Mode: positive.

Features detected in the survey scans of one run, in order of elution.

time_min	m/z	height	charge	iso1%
15.81	138.980	1.6e1	-	-
15.81	721.716	1.0e1	-	-
15.82	610.625	4.1e1	1	52
15.82	535.506	2.1e1	-	-
15.82	587.544	1.8e1	-	-
15.82	569.603	1.7e1	-	-
15.82	511.500	1.5e1	-	-
15.82	491.435	8.1e0	-	-
15.83	244.890	1.1e1	-	-
15.84	536.516	4.1e1	-	-
15.84	595.595	2.8e1	-	-
15.84	649.648	2.7e1	-	-
15.84	245.887	2.5e1	-	-
15.84	165.992	1.6e1	-	-
15.84	679.704	1.5e1	-	-
15.84	768.713	7.6e0	-	-
15.85	536.527	4.4e1	-	-
15.85	664.672	3.2e1	-	-
15.85	549.507	2.5e1	-	-
15.85	572.516	2.4e1	-	-
15.86	634.624	4.8e1	-	-
15.86	554.556	4.5e1	-	-
15.86	510.500	3.9e1	-	-
15.86	630.607	3.6e1	-	-
15.86	678.673	2.8e1	-	-
15.86	110.023	1.7e1	-	-
15.86	136.029	1.3e1	-	-
15.86	590.565	4.9e1	-	-
15.86	102.091	1.5e1	-	-
15.86	626.546	1.2e1	-	-
15.87	616.583	4.5e1	-	-
15.87	624.627	4.2e1	-	-
15.87	498.505	3.0e1	-	-
15.87	553.554	2.7e1	-	-
15.87	684.635	2.6e1	-	-
15.87	555.566	2.4e1	-	-
15.87	480.438	2.4e1	-	-
15.87	927.247	1.9e1	-	-
15.87	482.473	1.9e1	-	-
15.88	184.987	4.7e1	-	-
15.88	660.635	3.8e1	-	-
15.88	637.643	3.6e1	-	-
15.88	339.183	3.2e1	-	-
15.88	145.959	2.5e1	-	-
15.88	611.619	2.2e1	-	-
15.88	142.991	2.1e1	-	-
15.88	558.507	2.0e1	-	-
15.88	687.658	1.5e1	-	-
15.88	113.966	1.0e1	-	-
15.89	602.567	4.2e1	-	-
15.89	702.676	2.7e1	-	-
15.89	586.539	2.4e1	-	-
15.89	413.273	2.3e1	-	-
15.89	508.473	2.3e1	-	-
15.89	525.523	2.0e1	-	-
15.89	640.690	1.5e1	-	-
15.89	585.614	9.1e0	-	-
15.90	562.546	5.3e1	-	-
15.90	540.557	4.2e1	-	-
15.90	380.212	3.7e1	-	-
15.90	605.583	3.4e1	-	-
15.90	652.669	3.0e1	-	-
15.90	649.636	2.7e1	-	-
15.90	523.504	2.1e1	-	-
15.90	615.593	1.3e1	-	-
15.90	170.102	1.1e1	-	-
15.91	582.594	4.3e1	-	-
15.91	638.659	4.1e1	-	-
15.91	284.912	2.0e1	-	-
15.91	101.512	1.4e1	-	-
15.91	597.636	1.4e1	-	-
15.91	138.978	1.3e1	-	-
15.91	635.641	3.5e1	-	-
15.91	539.524	2.9e1	-	-
15.91	575.543	2.5e1	-	-
15.91	519.459	1.3e1	-	-
15.91	391.303	1.1e1	-	-
15.91	477.408	8.3e0	-	-
15.92	648.632	3.6e1	-	-
15.92	101.013	1.3e1	-	-
15.93	551.534	3.0e1	-	-
15.93	170.099	1.1e1	-	-
15.93	407.330	1.0e1	-	-
15.94	576.558	5.4e1	-	-
15.94	676.678	3.2e1	-	-
15.94	565.560	3.1e1	-	-
15.94	686.656	2.7e1	1	44
15.94	651.647	2.5e1	-	-
15.94	100.012	1.4e1	-	-
15.94	105.956	1.0e1	-	-
15.94	507.277	9.1e0	-	-
15.95	622.634	4.9e1	-	-
15.95	603.562	2.9e1	-	-
15.95	101.509	1.0e1	-	-
15.96	524.514	4.1e1	-	-
15.96	639.651	2.4e1	-	-
15.96	273.171	2.1e1	-	-
15.96	612.549	2.1e1	-	-
15.96	598.625	2.1e1	-	-
15.96	399.315	1.9e1	-	-
15.96	492.471	1.0e1	-	-
15.97	593.589	4.1e1	-	-
15.97	563.544	2.9e1	-	-
15.97	647.628	2.7e1	-	-
15.97	584.612	1.8e1	-	-
15.97	506.470	1.6e1	-	-
15.97	165.998	1.3e1	-	-
15.97	466.442	1.0e1	-	-
15.97	557.475	9.1e0	-	-
15.97	582.593	4.6e1	-	-
15.97	616.582	4.1e1	-	-
15.97	102.133	3.2e1	-	-
15.97	510.493	2.9e1	-	-
15.97	186.985	2.7e1	-	-
15.97	110.021	1.8e1	-	-
15.97	639.167	9.1e0	-	-
15.98	536.522	4.3e1	-	-
15.98	496.478	3.1e1	-	-
15.98	690.679	2.9e1	-	-
15.99	600.416	4.2e1	-	-
15.99	553.554	3.5e1	-	-
15.99	391.296	1.2e1	-	-
15.99	101.011	1.2e1	-	-
15.99	669.593	1.1e1	-	-
16.00	141.978	4.6e1	-	-
16.00	658.615	3.2e1	-	-
16.00	617.434	3.1e1	-	-
16.00	284.183	1.8e1	-	-
16.00	730.730	1.7e1	-	-
16.00	545.484	1.5e1	-	-
16.00	533.497	1.4e1	-	-
16.00	495.457	1.1e1	-	-
16.01	662.657	3.8e1	-	-
16.01	574.532	3.6e1	-	-
16.01	665.388	3.6e1	-	-
16.01	522.504	3.5e1	-	-
16.01	508.480	2.3e1	-	-
16.01	675.662	2.3e1	-	-
16.01	653.676	1.6e1	-	-
16.01	211.178	1.1e1	-	-
16.02	275.281	4.9e1	-	-
16.02	534.489	3.2e1	-	-
16.02	311.926	2.9e1	-	-
16.02	535.505	2.2e1	-	-
16.02	471.256	1.2e1	-	-
16.02	240.233	8.1e0	-	-
16.02	222.154	5.2e1	-	-
16.02	550.538	5.1e1	-	-
16.02	184.991	4.7e1	-	-
16.02	630.596	4.0e1	-	-
16.02	581.578	3.6e1	-	-
16.02	692.697	2.3e1	-	-
16.02	466.433	1.7e1	-	-
16.02	333.307	1.3e1	-	-
16.03	548.518	4.4e1	-	-
16.03	666.664	2.5e1	-	-
16.03	256.160	2.3e1	-	-
16.04	200.168	5.0e1	-	-
16.04	562.542	4.7e1	-	-
16.04	650.658	4.6e1	-	-
16.04	579.569	3.4e1	-	-
16.04	570.581	2.4e1	-	-
16.04	498.500	2.3e1	-	-
16.04	714.681	2.2e1	-	-
16.04	556.560	2.0e1	-	-
16.04	528.555	1.7e1	-	-
16.05	621.608	4.5e1	-	-
16.05	243.894	3.6e1	-	-
16.05	567.569	3.6e1	-	-
16.05	631.598	2.6e1	-	-
16.05	572.529	2.1e1	-	-
16.06	534.502	2.9e1	-	-
16.06	704.697	2.5e1	-	-
16.06	113.019	2.1e1	-	-
16.06	682.616	1.5e1	-	-
16.06	476.420	7.1e0	-	-
16.07	146.986	4.3e1	-	-
16.07	512.513	3.8e1	-	-
16.07	581.590	3.2e1	-	-
16.07	546.500	2.7e1	-	-
16.07	656.600	2.5e1	-	-
16.07	102.128	2.1e1	-	-
16.07	482.483	1.9e1	-	-
16.07	552.544	4.6e1	-	-
16.07	140.996	2.8e1	-	-
16.07	561.512	1.8e1	-	-
16.07	529.463	1.1e1	-	-
16.08	604.588	5.1e1	1	60
16.08	600.538	3.1e1	-	-
16.08	241.892	1.3e1	-	-
16.09	534.513	3.0e1	-	-
16.09	661.643	2.4e1	-	-
16.09	691.687	1.7e1	-	-
16.09	527.546	1.3e1	-	-
16.09	110.020	1.3e1	-	-
16.09	105.959	1.0e1	-	-
16.10	524.513	4.7e1	-	-
16.10	595.593	3.4e1	-	-
16.10	541.552	2.1e1	-	-
16.11	243.888	3.1e1	-	-
16.11	601.548	2.8e1	-	-
16.11	615.575	1.9e1	-	-
16.11	506.478	1.6e1	-	-
16.12	548.525	4.3e1	-	-
16.12	182.200	1.6e1	-	-
16.12	149.026	1.3e1	-	-
16.12	102.098	1.1e1	-	-
16.13	662.659	4.6e1	-	-
16.13	644.602	3.7e1	-	-
16.13	498.511	2.5e1	-	-
16.13	565.541	3.5e1	-	-
16.13	560.513	3.5e1	-	-
16.13	111.523	2.9e1	-	-
16.13	496.486	2.8e1	-	-
16.13	628.579	2.7e1	-	-
16.13	182.193	1.8e1	-	-
16.13	927.247	1.6e1	-	-
16.13	171.150	1.1e1	-	-
16.14	622.622	4.8e1	-	-
16.14	143.963	4.3e1	-	-
16.14	624.627	3.9e1	-	-
16.14	660.636	3.9e1	-	-
16.14	633.609	3.7e1	-	-
16.14	668.705	1.3e1	-	-
16.14	359.243	1.0e1	-	-
16.14	515.522	7.1e0	-	-
16.15	656.607	2.3e1	-	-
16.15	497.482	1.2e1	-	-
16.16	250.183	4.6e1	-	-
16.16	562.530	4.0e1	-	-
16.16	646.629	3.7e1	-	-
16.16	664.674	3.2e1	-	-
16.16	623.632	3.2e1	-	-
16.16	656.623	2.4e1	-	-
16.16	639.652	1.6e1	-	-
16.16	142.991	1.2e1	-	-
16.17	607.587	3.6e1	-	-
16.17	524.523	3.5e1	-	-
16.17	146.985	3.4e1	-	-
16.17	545.475	1.3e1	-	-
16.17	707.722	1.3e1	-	-
16.17	486.519	1.0e1	-	-
16.17	352.326	1.0e1	-	-
16.18	512.523	3.0e1	-	-
16.18	591.571	2.8e1	-	-
16.18	525.516	2.1e1	-	-
16.18	558.492	2.0e1	-	-
16.18	540.549	4.5e1	-	-
16.18	638.652	3.8e1	-	-
16.18	575.531	2.4e1	-	-
16.18	537.529	2.2e1	-	-
16.18	642.579	2.2e1	-	-
16.18	198.190	1.6e1	-	-
16.19	624.633	4.9e1	-	-
16.19	532.482	2.8e1	-	-
16.19	569.594	2.0e1	-	-
16.19	112.518	1.6e1	-	-
16.19	617.434	7.3e0	-	-
16.20	581.580	3.8e1	-	-
16.20	609.603	3.7e1	-	-
16.20	692.693	3.2e1	-	-
16.20	661.638	3.1e1	-	-
16.20	534.504	3.1e1	-	-
16.20	637.636	3.0e1	-	-
16.20	603.571	2.7e1	-	-
16.20	546.507	2.3e1	-	-
16.20	384.354	1.3e1	-	-
16.21	554.572	5.2e1	-	-
16.21	618.597	5.1e1	-	-
16.21	577.550	3.3e1	-	-
16.21	243.893	3.2e1	-	-
16.21	553.550	3.2e1	-	-
16.21	565.553	2.7e1	-	-
16.21	570.605	1.9e1	-	-
16.22	596.608	4.9e1	-	-
16.22	650.654	4.7e1	-	-
16.22	646.634	3.3e1	-	-
16.22	644.616	3.3e1	-	-
16.22	526.522	3.0e1	-	-
16.22	560.524	2.7e1	-	-
16.22	535.496	2.5e1	-	-
16.22	625.655	2.0e1	-	-
16.22	710.653	1.8e1	-	-
16.22	506.478	1.6e1	-	-
16.22	149.030	1.5e1	-	-
16.22	136.028	1.4e1	-	-
16.23	550.528	4.4e1	-	-
16.23	579.564	3.3e1	-	-
16.23	600.546	2.9e1	-	-
16.23	541.558	2.4e1	-	-
16.23	927.242	1.5e1	-	-
16.23	413.265	1.4e1	-	-
16.23	494.460	1.4e1	-	-
16.24	534.517	3.3e1	-	-
16.24	591.560	3.2e1	-	-
16.24	182.970	2.4e1	-	-
16.24	764.758	8.6e0	-	-
16.24	215.130	1.3e1	-	-
16.24	284.920	1.3e1	-	-
16.24	513.518	1.1e1	-	-
16.25	632.611	5.1e1	-	-
16.25	243.888	2.8e1	-	-
16.25	542.574	1.7e1	-	-
16.25	703.652	1.6e1	-	-
16.26	538.539	4.6e1	-	-
16.26	593.587	4.3e1	-	-
16.26	562.531	3.7e1	-	-
16.26	588.552	3.5e1	-	-
16.26	551.538	3.3e1	-	-
16.26	685.649	1.3e1	-	-
16.27	619.599	3.4e1	-	-
16.27	103.960	2.6e1	-	-
16.27	659.616	2.5e1	-	-
16.27	102.100	9.4e0	-	-
16.28	578.558	5.3e1	-	-
16.28	621.611	3.4e1	-	-
16.28	565.555	2.6e1	-	-
16.28	563.535	2.4e1	-	-
16.28	720.718	1.8e1	-	-
16.29	539.538	2.4e1	-	-
16.29	520.486	2.1e1	-	-
16.29	546.482	2.0e1	-	-
16.29	105.958	1.9e1	-	-
16.29	503.439	1.0e1	-	-
16.29	536.516	3.8e1	-	-
16.29	605.581	3.7e1	-	-
16.29	574.538	3.2e1	-	-
16.29	528.553	1.5e1	-	-
16.29	495.470	1.0e1	-	-
16.30	606.288	4.2e1	-	-
16.30	143.961	3.4e1	-	-
16.30	602.559	3.4e1	-	-
16.30	674.659	2.9e1	-	-
16.30	140.998	2.8e1	-	-
16.30	572.529	2.4e1	-	-
16.30	406.332	2.3e1	-	-
16.30	492.437	1.1e1	-	-
16.31	139.994	3.4e1	-	-
16.31	601.543	2.3e1	-	-
16.31	673.644	1.8e1	-	-
16.31	715.191	1.7e1	-	-
16.31	113.020	1.6e1	-	-
16.31	619.423	8.1e0	-	-
16.32	676.654	3.9e1	-	-
16.32	688.664	2.8e1	-	-
16.32	659.633	2.6e1	-	-
16.32	339.346	1.7e1	-	-
16.32	698.670	1.6e1	-	-
16.32	170.100	1.6e1	-	-
16.32	399.320	1.4e1	-	-
16.32	223.987	1.2e1	-	-
16.33	146.984	4.1e1	-	-
16.33	273.171	2.9e1	-	-
16.33	542.564	1.8e1	-	-
16.33	487.368	1.6e1	-	-
16.34	634.623	5.1e1	-	-
16.34	541.548	1.4e1	-	-
16.35	568.584	4.4e1	-	-
16.35	633.614	3.8e1	-	-
16.35	644.600	3.8e1	-	-
16.35	630.600	3.4e1	-	-
16.35	602.569	2.8e1	-	-
16.35	636.631	4.8e1	-	-
16.35	650.657	4.5e1	-	-
16.35	548.518	3.5e1	-	-
16.35	690.691	2.7e1	-	-
16.35	561.506	2.3e1	-	-
16.35	551.545	2.3e1	-	-
16.35	629.570	2.3e1	-	-
16.35	186.988	1.9e1	-	-
16.35	157.084	1.2e1	-	-
16.35	721.612	1.2e1	-	-
16.36	648.636	5.3e1	-	-
16.36	590.564	4.5e1	-	-
16.36	635.618	3.8e1	-	-
16.36	538.525	3.8e1	-	-
16.36	591.565	3.6e1	-	-
16.36	526.531	3.1e1	-	-
16.36	589.552	3.0e1	-	-
16.36	663.659	2.9e1	-	-
16.36	567.547	2.7e1	-	-
16.36	525.508	1.7e1	-	-
16.37	616.564	3.5e1	-	-
16.37	579.562	3.4e1	-	-
16.37	588.544	3.0e1	-	-
16.37	273.166	2.4e1	-	-
16.37	601.525	2.0e1	-	-
16.37	726.658	1.3e1	-	-
16.37	625.187	1.1e1	-	-
16.38	552.560	4.7e1	-	-
16.38	618.599	4.4e1	-	-
16.38	647.613	3.5e1	-	-
16.38	492.459	1.0e1	-	-
16.39	568.574	5.2e1	-	-
16.39	510.505	3.6e1	-	-
16.39	406.336	2.6e1	-	-
16.39	642.607	2.4e1	-	-
16.40	638.657	4.3e1	-	-
16.40	605.574	3.7e1	-	-
16.40	577.545	2.8e1	-	-
